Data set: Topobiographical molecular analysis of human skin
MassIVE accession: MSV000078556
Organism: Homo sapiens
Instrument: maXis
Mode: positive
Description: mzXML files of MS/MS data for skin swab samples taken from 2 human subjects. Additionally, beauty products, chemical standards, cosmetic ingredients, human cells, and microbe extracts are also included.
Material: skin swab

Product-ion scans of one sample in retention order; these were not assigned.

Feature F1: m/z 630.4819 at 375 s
mass 133.087 I 124,
mass 164.081 I 70,
mass 177.114 I 77,
mass 303.228 I 103,
mass 316.783 I 75,
mass 319.218 I 75,
mass 337.107 I 126,
mass 351.195 I 108,
mass 414.078 I 85,
mass 470.862 I 75,
mass 487.228 I 70,
mass 613.451 I 366,
mass 614.448 I 165,
mass 630.478 I 999

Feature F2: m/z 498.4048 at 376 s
mass 133.086 I 223,
mass 159.115 I 158,
mass 223.124 I 104,
mass 283.182 I 142,
mass 285.215 I 100,
mass 306.162 I 104,
mass 327.202 I 119,
mass 328.213 I 123,
mass 437.191 I 111,
mass 455.167 I 111,
mass 457.173 I 104,
mass 458.162 I 104,
mass 481.373 I 999,
mass 498.400 I 415

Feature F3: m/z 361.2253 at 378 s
mass 75.066 I 56,
mass 105.033 I 395,
mass 111.008 I 61,
mass 129.018 I 150,
mass 149.137 I 51,
mass 150.056 I 49,
mass 163.075 I 999,
mass 164.079 I 189,
mass 185.079 I 136,
mass 216.141 I 53,
mass 301.140 I 150,
mass 308.155 I 63,
mass 317.182 I 58,
mass 322.238 I 51

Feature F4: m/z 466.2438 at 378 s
mass 111.119 I 46,
mass 166.094 I 46,
mass 175.138 I 46,
mass 283.175 I 117,
mass 382.194 I 68,
mass 385.293 I 999,
mass 385.387 I 46,
mass 386.291 I 240,
mass 387.289 I 93,
mass 423.222 I 60,
mass 437.206 I 54,
mass 437.355 I 50,
mass 449.344 I 66,
mass 464.285 I 50

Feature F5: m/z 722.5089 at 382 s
mass 133.086 I 119,
mass 149.098 I 92,
mass 182.110 I 100,
mass 209.968 I 96,
mass 264.147 I 100,
mass 287.172 I 88,
mass 353.193 I 84,
mass 365.130 I 234,
mass 379.152 I 180,
mass 388.198 I 100,
mass 437.212 I 88,
mass 455.243 I 122,
mass 705.469 I 122,
mass 722.508 I 999

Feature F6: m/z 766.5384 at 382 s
mass 91.051 I 354,
mass 125.057 I 354,
mass 151.149 I 370,
mass 177.115 I 387,
mass 267.190 I 467,
mass 363.719 I 354,
mass 367.234 I 370,
mass 487.245 I 741,
mass 496.266 I 387,
mass 571.579 I 370,
mass 588.235 I 467,
mass 611.446 I 370,
mass 749.504 I 902,
mass 750.499 I 999

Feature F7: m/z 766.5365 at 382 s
mass 133.086 I 135,
mass 247.204 I 122,
mass 273.221 I 101,
mass 301.149 I 56,
mass 335.257 I 79,
mass 339.208 I 51,
mass 393.240 I 71,
mass 442.284 I 56,
mass 517.657 I 54,
mass 749.510 I 107,
mass 750.511 I 124,
mass 760.473 I 51,
mass 762.321 I 51,
mass 766.528 I 999

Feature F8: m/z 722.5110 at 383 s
mass 133.087 I 108,
mass 177.114 I 152,
mass 211.137 I 100,
mass 291.238 I 136,
mass 292.140 I 100,
mass 353.736 I 100,
mass 365.137 I 348,
mass 366.140 I 128,
mass 379.157 I 208,
mass 459.205 I 96,
mass 580.334 I 128,
mass 641.326 I 100,
mass 705.478 I 380,
mass 722.503 I 999

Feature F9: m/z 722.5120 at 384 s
mass 133.085 I 65,
mass 147.079 I 51,
mass 177.113 I 73,
mass 221.137 I 73,
mass 247.201 I 68,
mass 248.209 I 68,
mass 291.237 I 61,
mass 365.139 I 136,
mass 366.136 I 63,
mass 379.153 I 141,
mass 380.155 I 59,
mass 381.142 I 59,
mass 705.475 I 172,
mass 722.503 I 999

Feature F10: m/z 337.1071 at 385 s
mass 142.943 I 59,
mass 151.103 I 69,
mass 175.077 I 62,
mass 257.989 I 69,
mass 260.945 I 66,
mass 273.098 I 66,
mass 293.092 I 62,
mass 320.303 I 59,
mass 337.103 I 999

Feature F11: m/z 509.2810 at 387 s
mass 112.092 I 49,
mass 117.088 I 49,
mass 125.097 I 45,
mass 133.088 I 80,
mass 149.134 I 45,
mass 177.113 I 63,
mass 354.215 I 47,
mass 429.319 I 557,
mass 430.322 I 110,
mass 455.352 I 49,
mass 491.352 I 47,
mass 493.357 I 75,
mass 506.309 I 47,
mass 507.327 I 999

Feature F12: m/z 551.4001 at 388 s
mass 133.086 I 191,
mass 177.117 I 69,
mass 301.266 I 74,
mass 333.186 I 82,
mass 451.365 I 87,
mass 468.388 I 201,
mass 469.396 I 125,
mass 473.342 I 999,
mass 474.352 I 207,
mass 542.881 I 215,
mass 543.382 I 167,
mass 545.367 I 156,
mass 548.897 I 69,
mass 549.889 I 188
